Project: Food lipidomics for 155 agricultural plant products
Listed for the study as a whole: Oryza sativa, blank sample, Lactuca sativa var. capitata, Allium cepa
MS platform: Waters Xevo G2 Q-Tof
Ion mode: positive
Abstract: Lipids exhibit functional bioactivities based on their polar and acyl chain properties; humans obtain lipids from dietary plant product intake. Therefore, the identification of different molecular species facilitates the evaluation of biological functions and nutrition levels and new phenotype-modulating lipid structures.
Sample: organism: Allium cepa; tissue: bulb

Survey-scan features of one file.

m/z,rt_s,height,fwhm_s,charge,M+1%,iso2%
708.669,574,6.3e2,4,1,62,-
118.081,574,6.2e2,2,-,-,-
279.158,574,4.7e2,1,-,-,-
207.159,574,3.3e2,2,-,-,-
241.203,574,4.6e2,5,2,25,-
930.855,574,2.4e2,1,-,-,-
1366.430,575,3.0e2,2,-,-,-
209.085,575,2.6e2,2,-,-,-
714.525,575,5.3e2,1,-,-,-
689.508,575,3.0e2,6,-,-,-
749.676,575,2.4e2,2,-,-,-
695.645,575,2.4e2,2,-,-,-
129.102,575,4.6e2,4,-,-,-
711.468,575,2.4e2,3,-,-,-
199.168,576,3.7e2,2,-,-,-
397.379,576,3.6e2,2,-,-,-
338.341,576,3.4e2,2,-,-,-
977.779,576,2.7e2,3,-,-,-
338.348,576,4.1e2,3,-,-,-
690.497,576,3.9e2,2,-,-,-
410.372,576,3.3e2,2,-,-,-
130.054,576,2.9e2,2,-,-,-
961.821,576,3.1e2,1,-,-,-
961.806,578,3.4e2,2,-,-,-
279.159,578,4.3e2,2,-,-,-
760.586,578,2.4e2,2,-,-,-
129.096,578,5.3e2,2,-,-,-
111.094,578,3.4e2,2,-,-,-
918.842,578,3.8e2,2,-,-,-
131.037,578,3.7e2,1,-,-,-
708.683,579,2.9e2,2,-,-,-
998.879,579,3.2e2,2,-,-,-
782.549,579,2.6e2,2,-,-,-
690.503,579,2.5e2,2,-,-,-
671.467,579,2.5e2,2,-,-,-
392.296,580,5.4e2,3,-,-,-
688.489,580,6.5e2,6,1,42,-
169.134,580,3.6e2,2,-,-,-
241.207,580,3.2e2,3,-,-,-
279.153,580,2.8e2,3,-,-,-
712.491,580,2.4e2,5,-,-,-
171.147,580,5.6e2,5,-,-,-
427.378,581,4.0e2,2,-,-,-
383.371,581,3.7e2,3,-,-,-
241.705,581,5.6e2,3,-,-,-
125.106,581,3.3e2,2,-,-,-
241.209,581,2.9e2,3,-,-,-
147.936,581,6.5e2,1,-,-,-
338.332,581,3.6e2,1,-,-,-
944.865,582,6.8e2,3,1,92,-
118.087,582,6.0e2,1,-,-,-
392.276,582,5.1e2,3,-,-,-
908.874,582,2.5e2,1,-,-,-
188.956,582,5.0e2,2,-,-,-
129.105,582,4.5e2,7,-,-,-
985.905,582,2.8e2,2,-,-,-
944.852,582,5.8e2,4,-,-,-
872.651,582,3.1e2,2,-,-,-
693.457,582,2.7e2,2,-,-,-
167.030,583,5.9e2,3,-,-,-
717.460,583,2.4e2,1,-,-,-
688.505,583,8.0e2,2,1,22,-
671.466,584,3.0e2,2,-,-,-
171.153,584,2.8e2,4,-,-,-
338.345,585,4.0e2,2,-,-,-
279.159,585,3.9e2,1,-,-,-
241.206,585,3.1e2,4,-,-,-
209.081,585,3.0e2,2,-,-,-
226.184,585,2.7e2,3,-,-,-
398.389,585,2.4e2,1,-,-,-
271.272,585,2.4e2,2,-,-,-
688.478,585,5.4e2,2,1,49,-
111.095,585,3.9e2,2,-,-,-
130.054,585,3.0e2,2,-,-,-
169.135,585,2.7e2,6,-,-,-
982.885,586,8.5e2,2,1,36,-
171.148,586,4.7e2,1,-,-,-
167.034,586,4.6e2,5,-,-,-
712.499,586,2.8e2,2,-,-,-
139.125,586,2.7e2,2,-,-,-
671.473,586,2.6e2,3,-,-,-
413.261,586,2.4e2,2,-,-,-
906.845,587,5.3e2,2,-,-,-
209.084,587,3.0e2,4,-,-,-
338.340,588,4.0e2,2,-,-,-
689.501,588,3.3e2,2,-,-,-
983.877,588,3.2e2,2,-,-,-
129.104,588,3.0e2,2,-,-,-
959.853,588,4.5e2,2,-,-,-
973.906,588,3.1e2,1,-,-,-
970.893,588,6.3e2,2,-,-,-
970.853,588,5.0e2,2,-,-,-
971.874,589,6.3e2,2,-,-,-
932.854,589,7.8e2,2,-,-,-
241.203,589,6.3e2,2,-,-,-
971.907,589,5.8e2,2,-,-,-
933.835,589,2.6e2,3,-,-,-
716.532,589,2.4e2,2,-,-,-
167.039,589,3.8e2,2,-,-,-
689.499,589,2.8e2,1,-,-,-
688.506,590,3.1e2,2,-,-,-
279.155,590,4.2e2,2,-,-,-
714.521,590,2.4e2,2,-,-,-
690.507,590,4.2e2,3,-,-,-
338.344,590,3.6e2,3,-,-,-
191.067,590,3.4e2,2,-,-,-
371.318,590,2.4e2,2,-,-,-
696.668,590,8.6e2,5,-,-,-
209.081,590,2.8e2,3,-,-,-
971.893,591,7.9e2,3,-,-,-
973.896,591,4.8e2,5,-,-,-
111.092,591,4.0e2,4,-,-,-
693.459,591,2.7e2,2,-,-,-
737.704,591,4.1e2,3,-,-,-
690.492,591,3.4e2,2,-,-,-
241.208,591,2.9e2,3,-,-,-
391.274,592,9.1e2,3,-,-,-
171.151,592,3.0e2,3,-,-,-
697.662,593,5.0e2,2,-,-,-
207.164,593,4.3e2,3,-,-,-
1000.895,593,3.8e2,2,-,-,-
933.870,594,8.9e2,8,1,47,-
697.674,594,4.7e2,2,-,-,-
338.334,594,4.0e2,1,-,-,-
111.096,594,2.6e2,2,-,-,-
338.349,594,3.9e2,2,-,-,-
786.613,594,3.5e2,1,-,-,-
169.136,594,3.3e2,5,-,-,-
139.117,594,2.4e2,3,-,-,-
398.381,594,4.5e2,3,-,-,-
1148.859,594,3.3e2,2,-,-,-
1147.836,594,3.0e2,3,-,-,-
961.888,594,2.9e2,2,-,-,-
339.342,594,2.5e2,2,-,-,-
688.493,595,6.2e2,6,1,47,-
118.089,595,5.0e2,3,-,-,-
712.490,595,3.7e2,2,-,-,-
413.265,595,2.9e2,4,-,-,-
392.291,595,4.8e2,5,-,-,-
1501.406,595,2.8e2,1,-,-,-
188.960,595,9.1e2,5,-,-,-
398.390,595,3.3e2,3,-,-,-
338.344,595,3.3e2,4,-,-,-
241.204,596,2.7e2,2,-,-,-
1439.453,596,2.6e2,2,-,-,-
688.477,596,5.0e2,1,-,-,-
129.103,596,3.7e2,3,-,-,-
1098.020,597,6.0e2,1,-,-,-
167.035,597,5.1e2,4,-,-,-
693.470,597,3.4e2,2,-,-,-
693.451,597,3.7e2,3,-,-,-
1147.874,597,4.0e2,2,-,-,-
690.503,597,3.4e2,5,-,-,-
961.874,597,2.7e2,3,-,-,-
1000.932,598,3.3e2,4,-,-,-
1000.915,598,6.7e2,3,-,-,-
920.870,598,5.2e2,1,-,-,-
149.031,598,3.9e2,3,-,-,-
689.477,598,2.5e2,1,-,-,-
785.556,599,2.4e2,1,-,-,-
1056.982,599,6.4e2,2,-,-,-
427.376,599,4.1e2,2,-,-,-
163.135,599,2.8e2,1,-,-,-
449.342,599,2.7e2,3,-,-,-
688.470,599,5.1e2,1,-,-,-
1148.879,599,3.6e2,1,-,-,-
129.107,600,4.3e2,3,-,-,-
199.166,600,3.1e2,1,-,-,-
920.848,600,3.7e2,4,-,-,-
171.151,600,4.0e2,5,-,-,-
716.519,601,4.4e2,2,-,-,-
1000.896,601,3.4e2,2,-,-,-
688.503,601,2.8e2,2,-,-,-
338.349,601,3.2e2,3,-,-,-
392.294,602,5.9e2,1,-,-,-
342.271,602,6.1e2,1,-,-,-
920.868,602,2.4e2,3,-,-,-
1149.849,602,5.5e2,2,-,-,-
118.089,602,5.4e2,1,-,-,-
959.863,602,2.4e2,3,-,-,-
167.036,602,4.3e2,2,-,-,-
871.578,603,4.0e2,3,-,-,-
129.100,603,2.4e2,2,-,-,-
688.478,603,5.2e2,2,-,-,-
167.031,603,4.5e2,1,-,-,-
427.380,603,3.5e2,2,-,-,-
1148.862,603,2.7e2,2,-,-,-
693.458,603,3.1e2,2,-,-,-
392.278,603,3.1e2,3,-,-,-
111.096,604,3.0e2,2,-,-,-
121.125,604,2.6e2,2,-,-,-
125.108,604,2.5e2,3,-,-,-
171.146,605,4.6e2,4,-,-,-
1150.858,605,2.6e2,2,-,-,-
987.919,605,3.8e2,2,-,-,-
1149.876,605,6.0e2,3,-,-,-
427.368,605,3.0e2,2,-,-,-
989.859,605,2.5e2,3,-,-,-
690.514,605,2.4e2,2,-,-,-
1025.922,605,6.5e2,4,-,-,-
169.139,605,2.5e2,2,-,-,-
1147.872,606,4.6e2,5,-,-,-
392.299,606,3.4e2,3,-,-,-
946.891,606,3.3e2,1,-,-,-
111.092,606,4.5e2,2,-,-,-
199.170,606,3.2e2,2,-,-,-
171.135,606,2.9e2,2,-,-,-
188.963,607,7.8e2,2,-,-,-
717.440,607,3.0e2,2,-,-,-
710.468,607,3.5e2,1,-,-,-
947.863,607,3.2e2,3,-,-,-
988.922,607,2.6e2,1,-,-,-
130.053,607,2.9e2,3,-,-,-
946.874,608,5.3e2,4,-,-,-
129.105,608,4.0e2,9,-,-,-
167.041,608,3.0e2,1,-,-,-
209.085,608,2.4e2,3,-,-,-
167.033,608,6.6e2,5,-,-,-
171.151,608,3.9e2,3,-,-,-
1060.035,608,7.6e2,1,-,-,-
872.635,608,3.4e2,2,-,-,-
149.931,609,7.9e2,2,-,-,-
690.495,609,3.1e2,3,-,-,-
697.481,609,2.7e2,1,-,-,-
171.155,609,3.5e2,2,-,-,-
241.205,609,3.5e2,5,-,-,-
338.347,609,3.4e2,1,-,-,-
118.090,609,3.0e2,5,-,-,-
908.867,609,2.9e2,2,-,-,-
716.530,610,3.2e2,1,-,-,-
974.894,610,2.6e2,2,-,-,-
972.896,611,7.5e2,2,-,-,-
139.046,611,4.0e2,2,-,-,-
111.095,611,2.9e2,3,-,-,-
688.492,611,5.9e2,4,1,39,-
688.510,612,3.6e2,2,-,-,-
950.855,612,6.7e2,3,-,-,-
129.103,612,5.2e2,2,-,-,-
950.819,613,4.4e2,3,-,-,-
167.036,613,4.7e2,8,-,-,-
207.148,613,3.1e2,1,-,-,-
710.475,613,2.6e2,4,-,-,-
714.498,613,4.2e2,2,-,-,-
129.108,613,3.8e2,3,-,-,-
951.824,613,3.3e2,4,-,-,-
716.522,613,3.1e2,3,-,-,-
712.481,613,2.3e2,3,-,-,-
392.287,614,6.0e2,5,-,-,-
950.832,614,5.1e2,2,-,-,-
973.903,614,4.4e2,2,-,-,-
712.492,614,2.8e2,2,-,-,-
169.135,614,2.4e2,2,-,-,-
195.124,615,4.7e2,1,-,-,-
207.160,615,3.5e2,3,-,-,-
121.122,615,2.5e2,2,-,-,-
972.911,615,3.2e2,2,-,-,-
975.906,615,3.2e2,2,-,-,-
171.156,615,3.0e2,3,-,-,-
673.474,615,2.6e2,3,-,-,-
934.883,615,9.6e2,4,1,51,-
129.099,615,3.4e2,1,-,-,-
279.163,616,3.3e2,4,-,-,-
427.383,616,2.9e2,3,-,-,-
427.366,616,3.0e2,2,-,-,-
191.070,616,2.9e2,2,-,-,-
338.347,616,3.4e2,3,-,-,-
207.165,616,3.0e2,4,-,-,-
111.091,617,3.3e2,4,-,-,-
207.155,617,3.0e2,2,-,-,-
690.487,617,2.5e2,2,-,-,-
960.893,617,7.4e2,2,1,66,-
130.049,618,2.5e2,4,-,-,-
693.459,618,2.6e2,4,-,-,-
130.044,619,3.1e2,2,-,-,-
427.370,619,2.4e2,3,-,-,-
209.083,620,3.9e2,4,-,-,-
151.121,620,5.1e2,2,-,-,-
190.962,620,5.8e2,2,-,-,-
690.500,620,5.7e2,4,-,-,-
171.149,620,4.4e2,2,-,-,-
413.261,620,3.8e2,2,-,-,-
142.939,620,2.8e2,2,-,-,-
690.510,620,3.6e2,3,-,-,-
392.288,621,5.4e2,5,-,-,-
271.271,621,3.0e2,2,-,-,-
118.088,621,3.4e2,1,-,-,-
712.496,621,2.8e2,2,-,-,-
111.094,622,3.1e2,2,-,-,-
960.889,622,9.5e2,6,-,-,-
167.035,622,6.3e2,6,-,-,-
113.026,622,2.5e2,2,-,-,-
961.904,623,8.6e2,4,1,48,-
832.893,623,3.5e2,1,-,-,-
142.936,623,2.9e2,2,-,-,-
712.479,623,2.5e2,3,-,-,-
279.155,624,5.3e2,3,-,-,-
710.471,624,3.0e2,2,-,-,-
1028.927,624,3.4e2,2,-,-,-
427.385,624,2.7e2,3,-,-,-
241.198,625,3.6e2,2,-,-,-
714.504,625,3.1e2,4,-,-,-
338.348,625,2.8e2,3,-,-,-
190.958,625,9.1e2,15,-,-,-
118.085,625,4.1e2,8,-,-,-
1027.932,625,7.3e2,2,-,-,-
832.893,625,3.1e2,3,-,-,-
125.112,625,2.4e2,2,-,-,-
988.921,626,7.7e2,4,-,-,-
960.903,626,6.2e2,2,-,-,-
198.163,626,4.8e2,3,-,-,-
338.339,626,3.7e2,3,-,-,-
167.031,626,3.4e2,1,-,-,-
392.282,626,4.8e2,3,-,-,-
241.202,626,4.6e2,2,-,-,-
847.875,626,3.1e2,1,-,-,-
689.508,626,3.0e2,3,-,-,-
156.113,626,2.4e2,2,-,-,-
832.873,626,3.0e2,3,1,70,-
688.484,627,4.1e2,3,-,-,-
1028.946,627,3.9e2,2,-,-,-
199.170,627,3.9e2,1,-,-,-
690.515,627,3.3e2,2,-,-,-
111.090,627,3.6e2,1,-,-,-
279.159,627,4.7e2,3,-,-,-
716.533,627,3.5e2,3,-,-,-
690.503,628,3.2e2,3,-,-,-
991.868,628,4.4e2,1,-,-,-
169.130,628,3.4e2,3,-,-,-
130.051,628,3.3e2,2,-,-,-
130.046,629,4.1e2,2,-,-,-
710.470,629,3.3e2,5,-,-,-
688.488,629,5.2e2,2,-,-,-
129.104,629,4.7e2,2,-,-,-
987.895,629,7.2e2,1,-,-,-
170.122,630,3.6e2,3,-,-,-
575.508,630,3.5e2,2,-,-,-
987.933,630,4.2e2,2,-,-,-
413.266,630,3.0e2,3,1,32,-
693.442,630,2.7e2,2,-,-,-
171.139,631,4.2e2,2,-,-,-
153.134,631,3.0e2,3,-,-,-
188.962,631,7.9e2,2,-,-,-
129.099,632,6.9e2,2,-,-,-
1214.934,632,4.5e2,2,-,-,-
167.032,632,3.8e2,2,-,-,-
188.951,632,5.4e2,2,-,-,-
1128.053,632,4.5e2,2,-,-,-
279.163,632,2.6e2,2,-,-,-
198.162,632,2.4e2,1,-,-,-
156.109,633,2.4e2,1,-,-,-
1213.919,633,7.8e2,4,1,94,-
1209.126,633,4.5e2,3,-,-,-
1166.070,633,5.2e2,4,-,-,-
1218.927,633,2.6e2,2,-,-,-
169.133,634,3.6e2,2,-,-,-
1216.920,634,9.5e2,3,-,-,-
392.288,634,5.8e2,6,-,-,-
1167.065,634,5.0e2,2,-,-,-
207.163,634,4.0e2,3,-,-,-
199.169,634,3.8e2,4,-,-,-
171.145,634,4.2e2,5,-,-,-
1168.096,634,2.6e2,2,-,-,-
130.051,634,2.5e2,2,-,-,-
1214.937,634,5.9e2,2,-,-,-
1128.086,634,2.6e2,3,-,-,-
688.495,635,7.2e2,10,-,-,-
1012.926,635,5.5e2,4,-,-,-
690.490,635,3.5e2,3,-,-,-
1012.948,635,3.0e2,4,-,-,-
1167.085,635,3.5e2,3,-,-,-
847.866,635,2.5e2,2,-,-,-
714.501,636,2.7e2,4,-,-,-
241.702,636,3.4e2,3,-,-,-
207.156,636,2.4e2,3,-,-,-
936.891,637,2.4e2,3,-,-,-
427.389,637,8.6e2,2,-,-,-
241.207,637,2.9e2,2,-,-,-
1054.975,637,2.6e2,2,-,-,-
190.957,637,6.4e2,2,-,-,-
1217.889,637,4.3e2,2,-,-,-
1130.024,637,2.8e2,2,-,-,-
712.486,638,3.0e2,2,-,-,-
1128.028,638,2.8e2,4,-,-,-
188.959,638,9.6e2,10,-,-,-
111.090,638,2.8e2,2,-,-,-
185.128,638,2.9e2,2,-,-,-
1216.968,638,4.7e2,1,-,-,-
847.852,639,3.6e2,1,-,-,-
427.371,639,2.7e2,2,-,-,-
157.126,639,2.7e2,2,-,-,-
169.132,639,3.1e2,2,-,-,-
279.152,639,6.5e2,2,-,-,-
190.965,640,2.5e2,1,-,-,-
130.048,640,3.8e2,1,-,-,-
1000.948,640,4.6e2,1,-,-,-
171.148,640,3.1e2,1,-,-,-
689.496,640,2.8e2,2,-,-,-
1126.043,640,2.7e2,1,-,-,-
1130.073,640,8.1e2,2,-,-,-
1125.066,640,2.5e2,2,-,-,-
